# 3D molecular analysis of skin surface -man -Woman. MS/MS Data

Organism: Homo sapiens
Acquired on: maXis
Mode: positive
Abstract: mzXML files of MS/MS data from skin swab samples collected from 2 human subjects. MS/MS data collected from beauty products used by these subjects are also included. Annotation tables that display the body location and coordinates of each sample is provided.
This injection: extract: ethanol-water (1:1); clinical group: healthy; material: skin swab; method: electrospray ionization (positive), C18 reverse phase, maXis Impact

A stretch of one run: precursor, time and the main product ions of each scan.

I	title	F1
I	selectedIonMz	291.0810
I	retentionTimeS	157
MZ;Int.
139.039;1000
123.040;446
208.068;341
165.053;333
207.066;285
166.057;255
135.049;221
273.227;206
244.062;202
127.037;198
END

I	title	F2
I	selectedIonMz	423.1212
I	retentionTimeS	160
MZ;Int.
291.087;1000
139.039;332
292.091;329
223.095;120
384.193;95
225.109;84
420.200;83
211.098;81
274.080;79
189.057;76
END

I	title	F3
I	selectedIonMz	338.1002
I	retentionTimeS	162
MZ;Int.
272.100;1000
115.060;918
336.088;787
318.177;771
327.233;771
268.174;689
123.093;656
208.268;656
328.654;623
275.148;607
END

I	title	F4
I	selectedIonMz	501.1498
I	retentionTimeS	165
MZ;Int.
499.530;1000
351.025;949
498.164;949
329.101;916
264.002;864
391.141;848
291.186;831
405.953;797
477.314;763
174.952;746
END

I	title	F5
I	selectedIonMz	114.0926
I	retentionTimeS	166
MZ;Int.
114.092;1000
110.003;428
END

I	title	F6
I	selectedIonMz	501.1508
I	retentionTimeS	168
MZ;Int.
501.158;1000
419.079;187
498.153;162
269.075;154
301.029;154
410.869;138
222.963;127
215.052;121
483.163;118
378.112;102
END

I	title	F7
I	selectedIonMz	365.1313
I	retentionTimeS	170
MZ;Int.
359.001;1000
137.003;899
344.891;847
153.054;830
313.082;830
261.161;763
181.051;746
219.063;729
252.909;729
289.091;729
END

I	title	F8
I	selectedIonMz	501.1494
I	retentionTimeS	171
MZ;Int.
501.156;1000
340.099;138
314.168;109
327.082;109
495.118;106
299.160;102
437.814;96
454.135;94
413.269;91
499.157;91
END

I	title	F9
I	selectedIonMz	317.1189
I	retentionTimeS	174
MZ;Int.
227.092;1000
209.080;956
263.092;892
149.059;860
251.096;776
197.082;672
194.056;492
228.087;432
151.032;352
281.096;324
END

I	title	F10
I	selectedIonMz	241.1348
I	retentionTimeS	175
MZ;Int.
239.124;1000
132.104;716
150.065;662
105.032;581
207.143;581
205.183;541
197.118;527
239.144;527
167.033;514
164.075;473
END

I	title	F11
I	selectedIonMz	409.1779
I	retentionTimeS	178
MZ;Int.
409.181;1000
254.123;265
376.234;261
361.147;242
213.104;237
234.104;232
276.140;228
384.213;208
348.821;204
381.164;204
END

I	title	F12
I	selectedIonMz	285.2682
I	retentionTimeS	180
MZ;Int.
283.153;1000
283.121;647
151.845;268
194.143;251
283.189;230
141.054;213
267.161;213
262.072;204
283.076;200
265.022;196
END
